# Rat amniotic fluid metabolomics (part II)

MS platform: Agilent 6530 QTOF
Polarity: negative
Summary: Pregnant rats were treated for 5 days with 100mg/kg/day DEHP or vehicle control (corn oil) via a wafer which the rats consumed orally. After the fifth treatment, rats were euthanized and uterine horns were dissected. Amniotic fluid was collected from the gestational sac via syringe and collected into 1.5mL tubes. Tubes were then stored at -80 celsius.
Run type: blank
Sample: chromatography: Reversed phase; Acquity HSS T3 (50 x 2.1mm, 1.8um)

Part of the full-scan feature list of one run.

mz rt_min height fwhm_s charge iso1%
315.251 21.40 2.1e3 4 - -
456.251 21.40 2.0e3 16 - -
514.272 21.40 1.8e3 8 - -
331.192 21.41 1.7e3 5 1 29
299.220 21.44 4.0e3 5 1 21
385.200 21.44 1.6e3 6 - -
475.325 21.47 5.0e3 4 1 37
269.212 21.49 6.5e3 4 1 18
534.254 21.49 2.2e3 43 - -
581.243 21.50 3.2e3 6 - -
353.188 21.50 4.4e3 3 1 23
643.291 21.50 4.0e3 4 1 43
431.205 21.50 2.8e3 3 - -
281.248 21.50 2.7e3 4 - -
309.207 21.51 9.6e3 4 1 22
293.211 21.51 6.4e3 7 1 22
425.186 21.51 4.7e3 4 1 27
395.156 21.51 3.8e3 3 1 32
420.094 21.51 3.3e3 3 1 34
431.201 21.51 3.0e3 3 - -
493.175 21.51 2.6e3 4 - -
470.346 21.51 1.8e3 4 - -
414.128 21.51 1.7e3 3 - -
479.338 21.52 6.4e3 4 1 34
405.264 21.52 3.9e3 4 1 29
378.150 21.52 2.1e3 3 - -
582.251 21.52 1.5e3 7 - -
497.313 21.53 1.5e3 19 1 44
651.376 21.54 2.5e3 3 1 34
319.227 21.55 8.8e3 4 1 22
659.147 21.55 6.3e3 3 1 44
563.173 21.55 2.9e3 4 - -
762.529 21.55 2.6e3 5 1 46
565.165 21.55 1.7e3 4 1 33
552.288 21.55 1.7e3 5 1 53
562.315 21.55 1.1e4 6 1 36
173.926 21.55 4.6e3 22 - -
160.842 21.55 2.9e3 20 - -
974.532 21.56 2.1e3 4 1 46
429.298 21.56 1.7e3 3 - -
642.257 21.57 6.5e3 4 1 46
584.230 21.57 6.5e3 4 1 42
570.258 21.57 5.8e3 4 1 35
648.273 21.57 4.5e3 4 1 35
452.280 21.57 4.4e3 4 - -
969.572 21.57 4.4e3 3 1 58
129.936 21.57 4.0e3 7 - -
914.577 21.57 3.6e3 4 1 60
710.245 21.57 3.4e3 4 1 33
477.355 21.57 3.0e3 3 1 27
632.232 21.57 2.0e3 4 - -
764.457 21.57 1.7e3 5 - -
283.109 21.58 5.7e3 5 1 19
598.244 21.58 4.6e3 5 1 39
778.230 21.58 1.8e3 4 1 38
638.246 21.58 1.8e3 4 - -
162.839 21.59 2.6e3 58 - -
899.612 21.59 1.7e3 2 1 51
435.310 21.60 4.5e3 4 1 32
474.264 21.60 2.1e3 6 - -
102.953 21.60 1.8e3 4 - -
424.247 21.60 2.6e3 4 - -
102.934 21.60 1.7e3 4 - -
576.287 21.61 3.7e3 4 1 33
449.251 21.61 3.2e3 3 - -
858.586 21.61 2.9e3 3 1 52
317.213 21.61 2.6e3 4 - -
778.524 21.61 2.3e3 6 1 51
536.300 21.61 2.2e3 11 - -
475.292 21.61 2.1e3 6 1 33
654.304 21.61 1.5e3 3 - -
459.274 21.62 7.9e3 4 1 28
521.246 21.62 3.9e3 4 - -
783.578 21.62 3.6e3 2 1 39
293.211 21.62 3.0e3 4 - -
475.297 21.62 2.3e3 6 1 30
501.307 21.62 1.6e3 9 - -
427.263 21.63 6.9e3 4 - -
429.265 21.63 2.9e3 4 1 24
401.192 21.63 2.2e3 5 - -
524.296 21.63 1.8e3 5 - -
495.308 21.63 1.5e3 7 - -
395.177 21.64 3.4e3 4 - -
401.196 21.64 2.4e3 5 - -
524.303 21.64 2.2e3 4 - -
485.320 21.64 1.8e3 4 - -
463.164 21.64 1.6e3 4 - -
394.149 21.64 1.6e3 4 - -
498.265 21.65 8.1e3 3 - -
804.540 21.65 2.3e3 3 1 72
357.207 21.65 2.2e3 3 - -
381.260 21.65 2.0e3 12 - -
884.600 21.65 1.5e3 3 - -
528.283 21.65 8.9e3 5 1 34
611.380 21.65 3.7e3 5 1 36
455.333 21.65 2.7e3 5 1 35
610.248 21.65 1.8e3 4 - -
606.302 21.66 4.2e3 4 - -
563.171 21.67 5.4e3 4 1 40
117.929 21.67 2.8e3 75 - -
